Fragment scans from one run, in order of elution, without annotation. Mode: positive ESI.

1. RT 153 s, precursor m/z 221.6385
75.0919;1|100.0769;3|107.0486;100|107.9830;1|108.0519;7|119.0485;5|121.0639;6|122.0688;1|125.0988;1|147.0441;6|147.1426;1|148.0448;2|149.0629;2|150.0616;2|156.0103;1|171.1470;2|178.0872;1|200.0873;1|206.1171;42|207.1208;6

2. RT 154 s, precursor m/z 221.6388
100.0769;3|107.0493;100|108.0523;8|112.1137;1|121.0649;3|147.0428;1|149.0568;3|196.1761;1|206.1177;34|207.1215;5|220.1301;1

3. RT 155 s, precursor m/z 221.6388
100.0767;1|107.0490;100|108.0523;9|121.0621;4|122.0681;2|129.1335;1|139.1011;4|147.0406;1|149.0607;2|151.0250;1|170.1559;1|171.1472;1|177.0156;1|180.0260;1|199.0639;2|206.1171;45|207.1199;5

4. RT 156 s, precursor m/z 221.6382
83.0484;3|95.0501;5|107.0491;100|108.0488;8|109.0526;2|109.9664;2|121.0596;4|124.0736;6|129.0695;2|131.0785;3|140.9563;3|149.0615;2|157.9498;3|171.1543;5|172.0539;3|178.1192;2|191.9280;2|199.0698;7|200.0580;4|206.0638;3|206.1186;42|207.1212;4|216.9707;2|220.0921;3|220.1120;3

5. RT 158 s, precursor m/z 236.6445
99.0882;5|107.0309;8|107.0506;35|108.0498;14|120.0799;5|121.0631;9|122.0358;3|125.0601;3|137.0369;9|137.0599;100|138.0600;12|146.1548;5|149.0587;5|151.0740;9|152.0676;4|163.0900;5|163.1173;8|171.1668;3|179.0924;5|183.1503;5|186.0921;7|192.1024;3|193.9552;3|194.0037;5|194.0975;4|197.0136;6|206.1163;12|209.1460;6|219.2118;4|220.1285;5|221.0392;4|223.1348;4

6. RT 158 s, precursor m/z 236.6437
84.0788;3|95.0845;3|102.9189;3|107.0489;62|108.0820;4|117.0710;3|137.0596;100|138.0641;5|145.0344;2|149.0598;2|164.1134;3|170.9564;3|179.0676;5|182.9585;2|195.0174;2|201.9209;2|206.1140;4|207.1295;3|208.0992;3|213.1546;4|219.1956;4|223.1429;5|226.0642;4

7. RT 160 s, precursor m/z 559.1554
101.0702;5|118.0919;6|127.0398;5|134.0595;5|142.0139;4|145.0475;3|162.0547;100|163.0620;10|190.0497;30|196.9865;4|208.0611;33|209.0634;10|213.0857;5|247.0427;3|252.1348;4|269.1074;4|272.9981;4|296.0442;5|309.0309;4|323.9645;4|324.0662;5|325.2199;3|334.1112;9|350.9944;3|352.0526;5|352.1028;32|353.1029;4|374.9933;3|392.1401;3|453.2513;4|464.0534;4|482.0270;4|524.1393;4|547.2497;4|555.6292;4|557.2402;4

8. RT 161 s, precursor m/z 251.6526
83.0865;7|105.0326;7|118.9906;8|124.9932;10|136.0735;10|137.0321;5|137.0611;100|138.0692;8|153.0770;8|154.1043;10|175.0376;6|176.9378;6|178.0042;8|179.0663;11|180.0874;10|193.0153;7|194.0988;5|194.9047;8|201.9845;8|208.9580;7|210.1173;13|211.0353;6|222.0514;11|228.9677;6|229.0153;5|229.0451;11|234.9498;5|236.1279;28|237.1357;18|239.0338;5|246.9082;6|250.0136;5

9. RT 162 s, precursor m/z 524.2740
177.0532;19|178.0773;8|187.1035;7|189.1226;7|215.0879;7|219.1056;6|223.1471;6|228.0614;8|242.1135;7|243.9796;7|250.1332;10|262.1395;7|265.1534;9|267.1694;31|272.0320;7|277.0778;7|281.7214;7|310.1570;9|317.1432;6|318.0496;6|320.0351;6|325.7294;7|327.1789;8|354.8401;6|386.0659;7|398.8249;6|403.1281;6|404.0563;6|427.1092;7|433.1315;7|442.0349;6|443.2163;22|444.1655;7|481.1778;6|494.2800;7|524.2725;100

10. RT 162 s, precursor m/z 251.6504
115.9601;4|122.0314;4|125.0213;5|136.9215;5|137.0592;100|138.0609;17|154.1060;7|155.9682;7|168.9818;7|182.9974;4|185.9101;8|190.0799;3|200.9651;6|201.0388;5|203.0229;7|222.9341;8|232.1414;4|236.1249;36|237.1310;8|238.9999;4|247.0883;4|250.0435;4

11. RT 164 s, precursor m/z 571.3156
97.0633;14|163.0533;15|164.0943;13|171.1523;26|180.1106;25|184.0858;13|205.1334;29|206.0909;14|206.1157;100|207.1198;21|236.1279;30|244.9676;23|265.1426;18|288.2030;14|294.2159;20|344.0837;15|356.0291;14|361.2400;14|375.2496;15|406.2449;16|409.3944;15|416.3120;18|416.9164;17|423.2584;23|442.2456;17|442.2799;29|449.1770;15|473.0954;16|496.1318;17|506.3381;17|513.1633;15|517.2277;16|552.1473;14|560.8368;16|569.2070;16|569.3166;96

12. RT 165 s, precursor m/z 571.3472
100.0753;26|171.1450;15|183.1108;11|206.1194;49|221.1332;10|236.1302;15|241.9369;13|262.1013;10|277.1872;16|294.2176;18|296.9843;13|328.1975;16|357.1711;11|366.1511;12|367.1190;17|374.8926;10|378.1910;12|383.7418;14|395.0270;12|405.1382;12|406.0737;10|410.0928;10|441.2714;11|462.0899;10|463.1474;10|473.2836;10|490.4463;10|490.9596;14|514.7438;10|519.2205;10|526.1896;12|541.3296;12|551.2346;10|553.6373;10|569.3044;46|571.3483;100

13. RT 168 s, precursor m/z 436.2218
86.0927;6|119.0449;12|145.0591;6|146.0405;6|147.0439;11|148.0417;7|155.1164;12|164.9673;6|172.0160;5|182.0812;6|203.0849;10|221.1278;10|223.0837;8|238.0518;6|263.0673;7|265.0396;5|265.0831;6|290.0835;6|291.0747;8|292.0763;7|292.2006;6|293.0840;6|304.0975;6|310.0237;9|323.2260;6|331.2131;5|348.1228;31|353.0038;5|355.0862;5|398.0548;5|404.1993;5|409.2577;7|416.1077;11|419.2021;6|428.8747;6|436.2260;100

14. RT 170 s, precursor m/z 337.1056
76.0238;5|84.9624;7|87.0886;4|103.1281;4|114.0952;4|120.0794;11|133.0980;4|135.0844;4|143.1162;4|150.0341;4|176.0440;5|190.0083;5|208.0990;4|211.0868;4|211.1785;7|213.0157;7|215.0356;4|222.9937;5|223.1084;10|230.9776;5|233.7932;6|237.1107;4|251.1281;5|252.9475;4|281.0659;5|306.0844;6|307.3042;5|313.0657;5|313.2142;5|319.1391;6|322.9736;5|325.0453;6|330.9607;6|331.2147;7|332.2466;4|337.1035;100

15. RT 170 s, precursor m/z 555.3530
114.0916;18|120.0757;9|149.0578;9|185.1669;15|190.0465;10|192.0368;11|206.1143;13|217.1188;11|227.0980;9|240.1158;9|269.2091;10|277.1854;12|301.0782;11|339.0982;10|339.1320;10|346.0653;9|365.1338;10|370.1670;9|380.1816;9|383.0059;13|385.0469;12|388.0127;10|398.1238;10|407.3145;10|437.7036;11|449.6649;9|458.2213;10|469.2809;11|469.9959;9|475.1449;10|476.5362;9|478.9648;10|489.8671;10|510.6172;11|552.9059;9|555.3556;100

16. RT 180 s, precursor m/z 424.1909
85.0312;3|96.0881;4|108.0439;4|116.0666;3|122.0633;3|124.0770;11|134.0942;4|162.0929;4|164.0723;4|166.0927;4|169.0776;3|180.0742;6|180.1008;100|181.1043;11|191.0199;4|213.1287;3|215.1298;4|260.1664;4|279.1706;4|291.1602;4|296.0605;4|300.1366;4|301.1548;24|303.1699;62|304.1707;17|311.1261;4|331.1896;4|331.2179;4|341.0489;5|349.1731;4|356.1719;4|356.2172;4|394.0321;4|395.0852;4|411.4686;5|421.7290;4

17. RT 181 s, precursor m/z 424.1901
95.0603;3|113.1071;3|120.0791;3|121.0643;4|121.0900;4|124.0755;20|150.0397;4|152.0440;3|152.8305;4|161.0587;3|171.0945;4|173.1275;4|180.1026;100|181.1052;10|193.9910;4|210.1164;3|213.1259;3|224.0593;3|277.1092;5|296.1074;4|297.1083;3|299.1124;3|300.0943;4|301.1475;9|302.1327;4|303.1721;63|303.7836;3|304.1707;14|305.1883;4|330.9507;3|331.2137;6|357.2448;3|373.2612;4|399.2440;5|411.4803;3|414.9837;4

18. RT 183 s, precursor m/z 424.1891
84.9887;3|86.0960;5|108.0420;3|118.9301;4|120.0785;6|124.0769;15|131.0687;4|134.0921;3|137.0579;4|138.0921;6|153.0564;4|180.1011;100|181.1039;20|211.0594;3|212.0744;3|216.1022;3|240.1382;3|257.1259;3|266.9165;5|276.0800;4|277.0288;3|295.0779;3|301.1342;5|303.1707;86|304.1353;5|304.1772;26|305.1751;4|328.1125;4|359.2076;3|364.1229;4|376.0712;5|378.1237;3|380.6946;4|397.6716;4|409.4221;3|422.1740;6

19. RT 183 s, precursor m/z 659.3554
125.0440;13|129.1034;14|157.0625;12|175.0668;10|184.8102;9|200.1050;9|226.1530;27|228.1019;12|229.1562;41|238.1078;9|243.1881;8|256.9449;8|261.1069;9|270.1078;8|303.1637;14|309.1508;9|332.1262;9|365.7189;8|396.2349;10|403.1175;8|425.1205;9|453.7387;10|457.2763;10|461.2731;12|493.7962;11|537.5893;11|560.1822;9|562.0991;10|589.3315;10|593.8240;11|596.0748;9|633.6530;9|636.8451;11|650.3395;12|650.8622;9|659.3578;100

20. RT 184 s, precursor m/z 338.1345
121.0661;16|124.0303;6|124.0776;8|129.1049;10|130.0661;7|136.0748;17|137.0784;6|150.0731;8|155.0106;7|164.0687;27|166.0734;7|177.0568;14|181.0919;26|182.0795;35|184.0855;7|185.0800;6|192.0681;6|193.0074;7|195.0130;6|215.0965;7|216.0328;9|220.1351;7|223.1594;6|224.0781;8|230.9778;8|232.0038;7|234.0497;8|250.0895;7|267.0732;6|284.0524;7|292.0393;7|294.1786;6|296.1855;10|300.1358;7|334.9823;7|338.1330;100

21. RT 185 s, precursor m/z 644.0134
153.0538;12|161.9866;8|162.0415;9|179.0263;9|185.0745;10|229.1422;8|252.8704;8|274.9801;12|307.0866;11|311.8706;12|332.1129;10|338.1835;9|341.1729;10|360.0988;9|364.2308;11|393.9754;9|408.0183;10|455.5204;12|457.5114;13|499.1809;10|511.2881;9|514.6185;9|550.3527;11|560.6421;11|563.6603;10|563.6934;11|581.8068;11|591.9777;9|598.9651;12|600.6818;10|607.3069;13|610.4750;10|612.3361;13|640.9874;9|641.7723;12|644.0103;100

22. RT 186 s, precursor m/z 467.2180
98.0599;9|124.8612;10|168.1147;30|172.9435;8|177.0541;15|181.0547;8|200.1043;8|208.1007;9|211.1440;9|213.9767;8|228.1042;10|231.0816;9|244.0968;8|269.9996;8|273.1306;9|278.9758;9|283.1992;8|287.1102;8|294.1705;8|303.8366;9|313.9112;8|321.1352;9|358.9803;8|379.1664;9|386.1895;9|396.1369;7|408.3897;8|419.9765;11|421.5181;9|422.1337;8|423.1620;10|441.0622;8|451.4895;10|463.2465;9|465.2478;13|467.2157;100

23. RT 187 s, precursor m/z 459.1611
131.1122;8|136.0066;9|162.0509;8|199.0103;8|205.1110;8|206.1209;14|229.0944;8|232.0699;28|233.1456;13|265.2142;8|268.7958;12|303.1687;11|306.7573;9|318.3305;9|328.9676;8|329.1592;10|336.1197;9|341.1798;12|350.8233;8|361.1971;8|363.1504;11|371.1288;8|375.8280;9|389.2368;9|393.7136;8|400.2703;9|408.0750;8|414.1945;9|416.1449;13|419.2382;9|421.2537;9|428.2325;8|444.1816;8|457.1499;16|457.3353;12|459.1628;100

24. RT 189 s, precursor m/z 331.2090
86.0938;6|95.0876;6|109.1011;6|120.0823;6|123.1217;5|136.0730;4|137.0586;5|147.1192;4|149.0583;11|159.9931;4|171.0071;7|175.0360;7|179.0867;5|180.0991;6|195.0572;5|206.1132;8|207.1182;5|212.0834;6|226.9847;6|232.1057;4|232.9385;4|240.1492;5|262.1546;8|270.1550;5|275.2002;8|276.9792;10|287.1107;6|288.0637;4|289.9644;7|296.9294;4|301.1196;7|314.2213;6|314.9305;5|322.0540;7|329.1906;8|331.2080;100

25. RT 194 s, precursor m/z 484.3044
110.0647;7|132.0474;11|147.1152;7|192.0312;8|194.1211;7|203.0975;8|205.0982;11|228.9302;9|251.1736;9|254.1614;10|272.1847;8|285.9798;9|292.7950;8|303.1719;15|332.1279;7|335.8354;9|349.1372;8|383.9583;7|386.0663;7|394.0699;12|399.0535;8|402.0748;7|407.0758;8|412.4595;8|415.4793;7|424.1767;10|429.0852;7|439.2799;12|440.0482;10|445.9123;10|466.2873;13|480.2530;9|481.2385;10|482.2221;10|482.3080;9|484.3048;100

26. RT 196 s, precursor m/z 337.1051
135.0135;25|137.0908;26|158.0946;44|178.0869;26|183.0899;36|185.0865;34|199.0832;26|201.1009;61|208.8938;26|213.1284;56|214.0963;28|215.1176;25|225.0846;32|229.1315;58|232.1280;27|239.0238;26|242.0983;26|242.9419;26|243.1174;52|244.1183;34|248.8938;25|257.0160;30|257.1315;43|258.1302;59|272.1412;28|274.8956;37|282.1016;26|284.9274;36|285.1217;47|291.1238;36|292.0560;26|303.1356;100|309.6848;37|312.9234;40|329.1084;28|330.9197;55

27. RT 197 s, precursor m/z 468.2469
86.0993;4|137.0572;3|159.0765;3|197.1096;3|211.1237;10|212.1292;6|239.1538;6|250.1238;4|269.1290;7|270.1317;12|271.1487;4|285.1593;22|285.1888;5|288.0585;4|297.0377;3|303.1603;4|315.1151;4|334.0535;4|341.0887;4|343.1586;12|344.1394;12|344.1734;46|345.1763;22|417.3044;3|420.4959;3|424.0492;4|426.9872;3|428.9586;4|440.4914;4|464.6764;3|465.1979;7|465.2566;5|466.2047;16|466.2357;23|466.2848;6|468.2501;100

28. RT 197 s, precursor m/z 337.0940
86.0976;38|136.9173;35|155.0357;35|158.9324;33|170.0602;40|183.0916;33|187.0269;44|194.0663;35|210.1150;73|212.1009;56|218.0679;54|220.0977;40|230.0906;37|239.1231;43|240.0449;35|243.1179;35|244.1199;35|257.1284;100|258.1285;48|266.1304;41|275.0998;44|276.1037;49|277.9646;37|285.0138;52|285.1211;49|286.1180;37|292.2054;35|299.1219;56|300.0762;67|303.1372;70|304.1437;67|317.1426;48|324.0626;38|324.1097;48|329.1877;52|331.2181;73

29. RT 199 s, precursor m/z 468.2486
86.0961;4|143.0799;4|176.0513;5|181.1058;5|187.0907;4|192.0495;4|210.0600;5|210.1207;4|211.1245;16|212.1314;4|222.1225;5|225.1416;4|226.1478;4|229.1582;4|242.0101;4|243.1553;4|253.1082;4|269.1313;10|270.1380;7|285.1620;31|286.1633;7|311.1402;5|331.2613;4|343.1700;9|344.1733;100|345.1752;16|346.1801;12|349.1927;4|379.1588;4|425.9190;4|459.5081;4|465.1948;6|466.1981;10|466.2916;4|466.3370;6|468.2475;93

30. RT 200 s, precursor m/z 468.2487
84.0839;3|110.0733;5|112.0847;3|136.0080;3|155.0684;3|156.0914;3|180.0992;3|182.0805;3|211.1208;16|225.1381;4|226.1606;3|239.1261;3|256.1282;3|260.9961;3|270.1314;5|271.1417;4|283.1435;6|284.1386;3|285.1577;20|286.1678;4|341.0928;3|343.1620;9|344.1716;67|345.1736;20|346.1775;4|351.6524;3|374.0631;3|395.7031;3|406.1481;3|411.0166;3|426.3619;3|459.2578;3|465.2159;4|466.2207;5|466.2927;7|468.2500;100

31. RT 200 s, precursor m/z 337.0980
86.0977;9|135.9956;7|141.0170;9|145.1006;12|158.9073;6|160.9960;9|169.0152;7|175.1508;7|184.0483;7|192.1007;5|207.0631;11|214.0738;5|217.9930;8|221.0262;5|225.0271;7|225.1116;6|246.1897;5|249.0627;9|265.0916;7|266.0500;8|277.6919;8|277.8995;5|283.1461;5|284.1523;6|285.0887;8|287.1369;6|292.1593;9|300.0420;6|307.1118;9|309.0605;6|312.9521;6|313.2041;6|323.1087;8|325.0763;6|327.7258;9|337.1014;100

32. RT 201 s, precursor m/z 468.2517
84.0425;3|99.9903;3|156.0741;6|162.0086;3|180.1069;4|211.1205;10|212.1266;6|219.1356;4|225.1389;7|243.1065;3|244.0971;3|255.1149;3|255.1926;3|262.3006;3|266.1380;3|268.1290;3|269.1266;4|270.1328;5|271.1398;4|276.1225;3|278.9467;3|285.1614;28|299.1800;5|303.1644;4|306.0614;5|320.8935;3|328.0772;4|343.1654;15|344.1717;71|345.1744;11|350.7769;3|350.9915;3|352.9641;3|466.2358;10|466.2857;3|468.2488;100

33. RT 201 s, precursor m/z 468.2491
121.0881;5|124.0782;4|148.1236;3|156.0746;6|157.0658;3|160.1330;3|177.0547;4|181.1088;3|210.0690;3|211.1219;11|212.1285;4|225.1353;3|225.1471;4|226.1432;7|269.0973;3|269.1297;9|270.1353;5|271.1523;3|283.1357;3|284.1191;5|284.1452;3|285.1584;43|286.1671;9|305.1526;3|343.1634;24|344.1284;9|344.1733;62|345.1759;9|367.1923;3|385.0694;3|397.2833;4|426.0971;3|453.2277;3|457.6683;3|466.2345;9|468.2517;100

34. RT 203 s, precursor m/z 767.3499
191.0864;5|225.1362;7|230.1232;4|284.0934;5|295.0977;5|297.0827;5|303.1928;4|343.1614;11|358.0847;5|417.2069;5|424.7491;4|439.3778;5|470.7290;5|519.2039;100|520.1880;15|521.1652;7|559.4332;5|573.9789;6|581.2758;9|583.6874;5|595.1339;5|640.2501;5|642.2491;5|643.1697;5|643.2662;7|664.8256;5|681.1023;5|714.1283;5|720.7068;7|731.9200;5|747.3846;6|754.0212;5|765.1110;5|765.2172;6|765.3345;17|767.3505;43

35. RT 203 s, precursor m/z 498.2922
86.0943;8|101.0717;42|129.0644;8|151.1143;7|160.1329;24|163.1468;7|180.0915;13|183.1117;19|192.0341;8|197.1299;19|211.1091;11|215.1420;6|221.1051;8|225.1169;9|244.1116;8|270.1859;30|271.1622;23|272.1694;13|273.1745;7|288.1927;22|303.1699;11|311.1650;17|339.1642;100|340.1633;10|359.8976;7|378.1442;9|411.4931;7|420.9445;6|421.8550;7|422.1004;7|431.1373;8|452.2476;7|466.2215;9|479.1217;7|487.5537;6|498.2923;17

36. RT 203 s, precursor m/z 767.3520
100.0792;6|147.0107;8|196.1441;7|267.1667;6|285.1575;6|325.1695;7|343.1665;11|356.1612;7|359.9958;7|376.8999;7|385.1723;22|408.0102;7|421.2022;6|428.5204;6|435.2324;7|435.5119;7|444.1808;9|467.0130;8|478.4101;7|501.1884;9|519.1955;100|520.2008;28|520.6385;7|522.2125;6|525.1511;7|573.0375;14|576.4922;7|600.2177;7|642.2603;12|644.4471;8|727.1614;7|746.9422;6|747.1165;7|765.3277;24|765.3752;11|767.3586;61

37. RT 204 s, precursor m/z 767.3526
84.0430;12|110.0678;8|111.0734;8|175.0861;8|229.1586;8|268.1241;8|270.1095;9|283.1444;11|291.0967;8|306.1780;9|343.1640;29|370.0677;11|385.1740;9|407.2145;9|413.1809;11|417.4438;7|418.8977;9|519.2020;100|520.2065;20|521.1576;8|538.6217;8|539.2535;8|557.6882;7|583.3363;7|602.0520;9|607.1138;7|619.4860;8|630.6321;9|642.2498;11|643.2591;7|652.0357;13|658.6498;10|680.7902;9|764.0814;8|765.3378;44|767.3566;89

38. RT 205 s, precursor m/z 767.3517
86.0972;9|136.0751;8|162.0567;13|177.0599;8|211.1156;14|211.1440;8|229.1461;10|241.0564;8|255.0909;8|343.1645;21|402.4629;12|429.4183;11|437.4077;8|441.0523;10|443.0170;8|453.1908;8|485.1400;8|487.1206;8|512.0281;10|519.1989;100|520.1996;43|525.7051;8|527.2269;10|546.2648;10|549.4335;8|552.7908;11|571.8325;9|609.7343;10|639.6571;10|646.0114;9|682.7491;8|698.2631;8|761.8397;10|765.1125;9|765.3613;15|767.3478;60

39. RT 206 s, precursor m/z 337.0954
84.0473;69|84.0838;58|86.0942;75|93.0719;56|128.0593;64|145.0987;67|166.0920;69|202.1325;56|203.0596;61|206.1225;67|211.0867;69|217.1017;56|226.9935;47|227.0569;61|230.1645;69|232.9232;47|233.0564;50|248.0910;100|251.1983;75|253.0584;89|257.0360;56|263.0077;89|268.0408;47|290.1168;58|294.1895;50|298.1828;58|300.0817;64|301.1367;72|302.0615;97|306.2621;83|311.2511;89|311.9481;47|313.2030;53|326.1851;64|329.1064;64|332.2205;69

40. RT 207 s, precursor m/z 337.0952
107.0852;62|121.0640;77|147.1181;67|174.9278;69|187.0242;54|193.0842;41|197.0360;56|198.1112;72|207.0201;54|213.8473;97|222.0554;41|235.0841;54|241.0483;56|242.1989;41|264.1144;64|270.9434;67|274.0797;69|286.0938;54|290.6894;100|303.1317;77|304.9548;72|319.1014;77|323.2317;51|325.0385;77|325.1010;77|327.1439;87|331.2148;74|335.0569;51

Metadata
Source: Homo sapiens
Instrument: impact
Study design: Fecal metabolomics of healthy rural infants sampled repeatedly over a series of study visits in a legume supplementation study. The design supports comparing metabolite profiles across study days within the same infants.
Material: feces
Clinical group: healthy
Method: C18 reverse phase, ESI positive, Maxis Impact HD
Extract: ethanol-water (9:1)
Time: day 2
Title: Malawi Legume Study
Accession: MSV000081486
